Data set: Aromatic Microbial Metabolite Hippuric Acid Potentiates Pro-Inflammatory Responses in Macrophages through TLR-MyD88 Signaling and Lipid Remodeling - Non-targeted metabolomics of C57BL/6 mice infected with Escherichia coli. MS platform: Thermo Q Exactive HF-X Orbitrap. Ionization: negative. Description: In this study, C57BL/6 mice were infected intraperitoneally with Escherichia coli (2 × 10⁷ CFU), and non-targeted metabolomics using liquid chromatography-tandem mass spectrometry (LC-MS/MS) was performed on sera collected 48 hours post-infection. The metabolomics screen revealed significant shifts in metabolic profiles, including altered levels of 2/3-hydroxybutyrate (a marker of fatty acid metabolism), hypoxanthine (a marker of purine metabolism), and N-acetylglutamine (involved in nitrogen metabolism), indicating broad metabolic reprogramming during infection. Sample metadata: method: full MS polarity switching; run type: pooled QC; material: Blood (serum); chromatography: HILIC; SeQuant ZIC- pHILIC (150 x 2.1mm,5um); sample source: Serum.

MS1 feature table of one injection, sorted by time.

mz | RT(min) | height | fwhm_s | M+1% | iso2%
89.024 | 0.85 | 9.8e5 | 16 | - | -
76.970 | 0.85 | 6.5e5 | 6 | - | -
112.986 | 0.87 | 2.9e6 | 10 | - | -
75.009 | 0.87 | 1.8e6 | 10 | - | -
169.098 | 0.87 | 1.0e6 | 37 | - | -
172.958 | 0.87 | 1.0e6 | 37 | - | -
102.056 | 0.87 | 4.6e5 | 39 | - | -
232.925 | 0.87 | 3.0e5 | 5 | - | -
112.986 | 0.97 | 2.8e6 | 8 | - | -
76.970 | 0.97 | 6.0e5 | 7 | - | -
138.020 | 1.02 | 3.2e6 | 13 | - | -
112.986 | 1.02 | 2.8e6 | 8 | - | -
219.176 | 1.08 | 4.2e6 | 9 | - | -
73.029 | 1.08 | 1.1e6 | 16 | - | -
85.030 | 1.08 | 7.2e5 | 46 | - | -
143.108 | 1.10 | 2.8e6 | 23 | - | -
75.009 | 1.10 | 1.8e6 | 26 | - | -
213.015 | 1.10 | 4.1e5 | 19 | - | -
309.016 | 1.18 | 9.6e5 | 8 | 23 | -
308.017 | 1.18 | 6.1e5 | 9 | - | -
310.015 | 1.18 | 5.8e5 | 9 | - | -
325.997 | 1.18 | 4.2e5 | 7 | - | -
326.995 | 1.18 | 2.4e5 | 7 | - | -
324.998 | 1.18 | 2.2e5 | 5 | - | -
277.218 | 1.20 | 1.9e6 | 3 | - | -
279.735 | 1.21 | 2.9e6 | 6 | - | -
555.442 | 1.21 | 8.0e5 | 12 | - | -
253.719 | 1.21 | 6.6e5 | 6 | - | -
288.239 | 1.23 | 3.8e6 | 7 | 38 | -
265.217 | 1.23 | 3.2e6 | 10 | 29 | -
264.210 | 1.23 | 2.7e6 | 8 | 38 | -
287.230 | 1.23 | 2.3e6 | 8 | - | -
557.458 | 1.23 | 2.2e6 | 9 | 39 | -
289.246 | 1.23 | 2.1e6 | 8 | - | -
222.163 | 1.23 | 2.1e6 | 8 | 43 | -
238.194 | 1.23 | 2.0e6 | 10 | - | -
339.200 | 1.23 | 1.9e6 | 9 | - | -
252.210 | 1.23 | 1.8e6 | 7 | 32 | -
287.732 | 1.23 | 1.5e6 | 3 | - | -
260.207 | 1.23 | 1.3e6 | 8 | 31 | -
275.231 | 1.23 | 1.3e6 | 11 | - | -
293.180 | 1.23 | 1.3e6 | 5 | - | -
302.225 | 1.23 | 1.2e6 | 15 | - | -
277.719 | 1.23 | 1.2e6 | 7 | - | -
254.225 | 1.23 | 1.2e6 | 5 | - | -
274.223 | 1.23 | 1.0e6 | 6 | - | -
267.735 | 1.23 | 1.0e6 | 7 | - | -
286.223 | 1.23 | 9.2e5 | 6 | - | -
529.427 | 1.23 | 8.2e5 | 11 | - | -
531.443 | 1.23 | 7.7e5 | 7 | - | -
498.931 | 1.23 | 7.2e5 | 7 | - | -
575.469 | 1.23 | 6.2e5 | 6 | - | -
268.241 | 1.23 | 5.8e5 | 5 | 50 | -
521.422 | 1.23 | 5.5e5 | 3 | - | -
479.320 | 1.23 | 4.7e5 | 5 | - | -
477.305 | 1.23 | 3.8e5 | 5 | - | -
605.459 | 1.23 | 3.5e5 | 6 | - | -
513.276 | 1.25 | 3.3e6 | 7 | 16 | -
473.283 | 1.25 | 3.3e6 | 9 | - | -
224.178 | 1.25 | 2.9e6 | 7 | 38 | -
250.194 | 1.25 | 2.8e6 | 8 | 35 | -
70.817 | 1.25 | 2.1e6 | 4 | - | -
236.178 | 1.25 | 2.1e6 | 10 | 32 | -
559.474 | 1.25 | 2.0e6 | 10 | - | -
237.186 | 1.25 | 1.8e6 | 7 | - | -
280.743 | 1.25 | 1.7e6 | 6 | - | -
353.201 | 1.25 | 1.5e6 | 7 | - | -
447.348 | 1.25 | 1.5e6 | 10 | - | -
501.396 | 1.25 | 1.5e6 | 7 | - | -
475.380 | 1.25 | 1.4e6 | 6 | - | -
296.236 | 1.25 | 1.3e6 | 7 | - | -
445.333 | 1.25 | 1.3e6 | 9 | - | -
533.458 | 1.25 | 1.3e6 | 10 | 39 | -
259.199 | 1.25 | 1.3e6 | 11 | - | -
263.202 | 1.25 | 1.2e6 | 7 | 34 | -
341.270 | 1.25 | 1.2e6 | 9 | - | -
473.364 | 1.25 | 1.1e6 | 10 | - | -
268.205 | 1.25 | 1.1e6 | 10 | - | -
503.412 | 1.25 | 9.9e5 | 7 | - | -
477.395 | 1.25 | 9.2e5 | 13 | - | -
261.186 | 1.25 | 8.4e5 | 7 | - | -
223.672 | 1.25 | 7.7e5 | 12 | - | -
507.442 | 1.25 | 7.5e5 | 6 | - | -
511.260 | 1.25 | 7.4e5 | 6 | - | -
499.380 | 1.25 | 7.0e5 | 5 | - | -
226.194 | 1.25 | 6.9e5 | 3 | - | -
246.192 | 1.25 | 6.9e5 | 5 | - | -
276.239 | 1.25 | 6.9e5 | 5 | - | -
885.552 | 1.27 | 3.7e6 | 8 | 58 | 30
309.174 | 1.27 | 2.2e6 | 10 | - | -
297.280 | 1.27 | 2.0e6 | 7 | - | -
449.364 | 1.27 | 1.5e6 | 11 | - | -
218.178 | 1.27 | 1.2e6 | 12 | - | -
81.810 | 1.27 | 1.2e6 | 8 | - | -
857.520 | 1.27 | 1.1e6 | 8 | - | -
736.521 | 1.27 | 1.0e6 | 7 | - | -
337.312 | 1.27 | 1.0e6 | 9 | - | -
577.485 | 1.27 | 9.8e5 | 8 | - | -
273.215 | 1.27 | 8.5e5 | 10 | - | -
563.505 | 1.27 | 8.2e5 | 6 | - | -
